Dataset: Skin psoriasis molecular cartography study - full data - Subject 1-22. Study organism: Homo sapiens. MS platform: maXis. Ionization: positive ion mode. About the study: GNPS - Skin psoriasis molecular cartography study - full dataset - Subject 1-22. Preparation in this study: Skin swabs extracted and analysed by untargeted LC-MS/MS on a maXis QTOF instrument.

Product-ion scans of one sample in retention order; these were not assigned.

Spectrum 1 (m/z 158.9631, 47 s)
strong (>30%): 90.9769 97.9694 112.9544 115.9809 118.9413 140.9675 141.0808 141.9582

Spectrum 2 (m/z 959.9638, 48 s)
strong (>30%): 959.9725
medium (5-30%): 104.1289 174.1283 248.8715 335.9088 537.9277 717.0970 774.6087 782.9747 784.5665 832.6226 843.7824 901.9734 909.8896 917.8163 946.0536 946.7202 951.7794 957.9797 958.1008
weak (<5%): 837.0511

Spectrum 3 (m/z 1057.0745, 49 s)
strong (>30%): 114.1023 114.1193 115.0897 136.0844 790.0047 898.5791 943.9886 985.8410 995.9285 996.9326
medium (5-30%): 378.4464 575.6365 657.9528 826.5186 915.0176 926.0674 944.1465 944.7086 945.0074 945.1241 945.9615 946.0406

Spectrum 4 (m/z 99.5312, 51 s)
strong (>30%): 80.9969 99.5331

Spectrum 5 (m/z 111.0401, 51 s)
strong (>30%): 88.0234 96.0029 106.0362

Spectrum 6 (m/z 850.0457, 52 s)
strong (>30%): 140.0671 220.9643 221.9376 245.9352 246.9276 299.9160 359.9335 370.9809 378.9338 431.9558 441.0433 451.9649 561.9678 655.9655 675.9831 676.9758 695.9921 804.3285 807.9965 808.0821 808.9975 850.0467

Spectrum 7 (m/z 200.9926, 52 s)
strong (>30%): 157.1502 159.9362 159.9714 176.9729 177.9634

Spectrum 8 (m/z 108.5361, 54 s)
strong (>30%): 97.5145 98.5148
medium (5-30%): 88.2873 90.5639 100.3021 101.3821

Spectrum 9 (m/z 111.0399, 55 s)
strong (>30%): 93.7856 96.0107 98.5110 99.0146 99.5311 107.5173 111.0397
medium (5-30%): 98.7809

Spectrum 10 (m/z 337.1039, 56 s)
strong (>30%): 89.0549 271.2923 278.8889 294.1376 337.1076
medium (5-30%): 200.1492 274.8830 277.1817 278.0065 297.9686 320.7768 335.0713

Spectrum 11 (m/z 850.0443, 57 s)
strong (>30%): 237.9423 247.9221 248.9122 322.9345 339.9433 350.9648 391.7883 411.9317 432.9647 451.9476 452.9250 466.7579 482.0028 523.9527 655.9759 675.9750 788.0504 807.3196 808.0165 809.0118 811.1539 850.0317

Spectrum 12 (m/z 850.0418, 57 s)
strong (>30%): 299.9283 423.1962 543.9568 655.9708 807.9968 847.9510
medium (5-30%): 215.9693 243.9379 327.9841 366.8915 437.9428 457.7950 563.0713 635.9502 649.7839 670.7680 675.9891 676.0506 788.8096 808.9981 810.0050 833.0011
